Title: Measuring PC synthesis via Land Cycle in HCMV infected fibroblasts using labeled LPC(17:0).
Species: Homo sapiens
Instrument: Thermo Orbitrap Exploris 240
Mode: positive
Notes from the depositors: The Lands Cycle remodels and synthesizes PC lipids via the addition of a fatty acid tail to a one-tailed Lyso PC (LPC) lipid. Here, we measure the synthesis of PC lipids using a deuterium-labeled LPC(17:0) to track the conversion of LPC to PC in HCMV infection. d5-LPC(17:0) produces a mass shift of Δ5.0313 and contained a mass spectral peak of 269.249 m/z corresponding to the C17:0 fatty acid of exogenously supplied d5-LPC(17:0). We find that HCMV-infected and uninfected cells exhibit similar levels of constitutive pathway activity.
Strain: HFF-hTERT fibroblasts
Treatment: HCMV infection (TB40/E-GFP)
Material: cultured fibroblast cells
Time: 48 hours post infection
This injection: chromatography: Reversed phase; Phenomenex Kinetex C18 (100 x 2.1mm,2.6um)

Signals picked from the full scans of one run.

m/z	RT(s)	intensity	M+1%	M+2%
868.6778	536	2.2e5	68	-
579.5820	536	2.8e5	52	-
676.6597	536	1.4e5	-	-
857.6810	536	1.1e5	-	-
606.6183	537	3.5e5	35	-
784.6655	537	1.1e5	-	-
827.6716	537	9.1e4	-	-
603.5332	537	8.3e4	-	-
563.5395	537	6.9e4	-	-
581.5500	537	6.4e4	-	-
765.6424	537	6.0e4	-	-
728.5587	537	5.8e4	-	-
664.5872	538	2.9e5	54	-
646.6107	538	1.7e5	-	-
748.6807	538	1.2e5	-	-
850.7102	538	1.2e5	-	-
828.7276	538	1.0e5	65	-
283.2630	538	5.2e4	-	-
724.6810	539	3.6e5	43	-
669.5426	539	2.2e5	43	-
665.5692	539	1.0e5	-	-
894.6933	539	7.7e4	-	-
661.5165	539	6.9e4	-	-
710.6655	539	6.9e4	-	-
824.6967	539	6.8e4	-	-
834.5226	539	5.2e4	-	-
645.5425	540	6.3e5	40	-
656.6337	540	2.5e5	38	-
674.6441	540	1.9e5	57	-
668.6550	540	1.7e5	-	-
696.6258	540	1.2e5	-	-
339.2892	540	1.1e5	-	-
743.5403	540	5.8e4	-	-
605.5502	541	4.1e5	45	11
740.6757	541	4.0e5	58	15
691.5267	541	1.6e5	48	-
668.5822	541	1.2e5	40	-
752.5579	541	1.1e5	65	-
932.6701	541	8.2e4	58	-
738.5429	541	5.0e4	-	-
509.4564	541	4.1e5	35	-
752.6756	541	1.3e5	58	-
654.6156	541	7.7e4	-	-
653.5713	541	5.0e4	-	-
672.6259	542	3.2e5	42	-
792.6704	542	1.8e5	56	-
751.7646	542	1.6e5	43	-
862.7108	542	7.3e4	-	-
876.7639	542	7.2e4	-	-
777.7600	542	6.6e4	-	-
810.6811	542	5.2e4	-	-
737.7490	543	4.0e5	54	-
763.7449	543	1.2e5	-	-
662.6249	543	9.4e4	-	-
840.7274	543	7.9e4	-	-
723.7334	543	7.6e4	-	-
497.3817	543	5.2e4	-	-
817.7156	544	2.0e5	81	-
607.5660	544	1.1e5	-	-
851.6965	545	1.1e5	63	-
720.6862	545	9.6e4	-	-
786.6365	545	8.5e4	51	-
647.5591	545	6.7e4	-	-
877.7672	545	5.4e4	-	-
829.7150	546	5.9e5	59	16
591.5322	546	4.4e5	39	-
551.5398	546	4.4e5	38	-
569.5503	546	2.8e5	46	-
670.6707	546	1.6e5	-	-
313.2737	546	1.1e5	-	-
839.6984	546	5.3e4	-	-
684.6269	546	5.7e5	52	11
628.5873	546	3.4e5	48	-
763.7643	546	2.5e5	53	-
789.7604	546	1.0e5	-	-
678.6026	546	6.6e4	-	-
683.5582	546	5.4e4	-	-
442.2952	546	5.4e4	-	-
681.6864	547	6.3e5	40	11
633.5427	547	3.6e5	46	-
621.6290	547	1.3e5	-	-
671.5584	547	9.0e4	51	-
327.2893	547	7.8e4	-	-
716.5589	547	6.7e4	-	-
750.6966	547	5.3e4	-	-
342.3366	547	5.1e4	-	-
593.5503	548	4.1e5	41	-
324.3260	548	3.1e5	24	-
712.6809	548	2.3e5	47	-
602.5483	548	2.1e5	43	-
667.6709	548	1.5e5	33	-
844.6786	548	1.3e5	55	-
639.6393	548	9.2e4	-	-
296.2946	548	8.9e4	-	-
802.6679	548	8.7e4	53	-
855.7304	548	5.2e4	60	-
767.7229	549	4.9e5	52	-
666.6030	549	3.9e5	50	-
382.3316	549	2.8e5	27	-
649.5917	549	2.4e5	40	-
